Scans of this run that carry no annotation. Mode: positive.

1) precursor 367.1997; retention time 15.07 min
major, >25% at m/z 297.096 331.207.
moderate, 5-25% at m/z 311.173 339.179 349.226.

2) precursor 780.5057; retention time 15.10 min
major, >25% at m/z 720.504 763.476.
moderate, 5-25% at m/z 235.021 279.065 291.162 335.196 719.487.
minor, <5% at m/z 247.136 637.342 764.216.

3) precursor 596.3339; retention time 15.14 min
major, >25% at m/z 184.073.
minor, <5% at m/z 125.000.

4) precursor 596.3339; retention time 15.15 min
major, >25% at m/z 184.051.

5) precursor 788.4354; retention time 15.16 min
major, >25% at m/z 677.384 753.397.
moderate, 5-25% at m/z 183.995 419.207 603.553.
minor, <5% at m/z 393.179 619.322.

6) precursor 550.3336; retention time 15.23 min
major, >25% at m/z 507.262 533.360.
moderate, 5-25% at m/z 265.131 506.428 532.259.
minor, <5% at m/z 445.292 463.269 541.776.

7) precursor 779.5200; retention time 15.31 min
major, >25% at m/z 719.482 762.514.
moderate, 5-25% at m/z 235.050 291.258 335.291 763.493.
minor, <5% at m/z 247.238 279.140.

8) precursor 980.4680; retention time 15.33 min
major, >25% at m/z 493.352 511.291 777.465 795.387.
moderate, 5-25% at m/z 227.093 577.655 737.160 962.632 963.546.
minor, <5% at m/z 944.046.

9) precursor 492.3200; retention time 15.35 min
major, >25% at m/z 475.285.
moderate, 5-25% at m/z 421.325 422.308 436.263 456.314 474.343 475.908 483.667.
minor, <5% at m/z 419.244 455.363.

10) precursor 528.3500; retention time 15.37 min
major, >25% at m/z 485.340.
moderate, 5-25% at m/z 386.296 387.288.
minor, <5% at m/z 385.290 485.990 510.328.

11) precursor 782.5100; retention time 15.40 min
major, >25% at m/z 235.061 291.201 292.200 723.541 764.569 765.549.
moderate, 5-25% at m/z 236.065 279.086 335.243 336.257.

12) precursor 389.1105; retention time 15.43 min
major, >25% at m/z 351.205 352.209 353.202.
moderate, 5-25% at m/z 121.100 173.059 259.096 297.149 315.228 333.127 333.166.

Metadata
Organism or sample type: Homo sapiens
MS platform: LTQ Orbitrap Velos
Preparation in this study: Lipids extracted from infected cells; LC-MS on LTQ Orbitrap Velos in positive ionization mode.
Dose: MOI 5
Material: cells
Strain: 2B4
Treatment: mock infection
Method: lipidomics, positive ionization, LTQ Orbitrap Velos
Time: 48 h post-infection
Project: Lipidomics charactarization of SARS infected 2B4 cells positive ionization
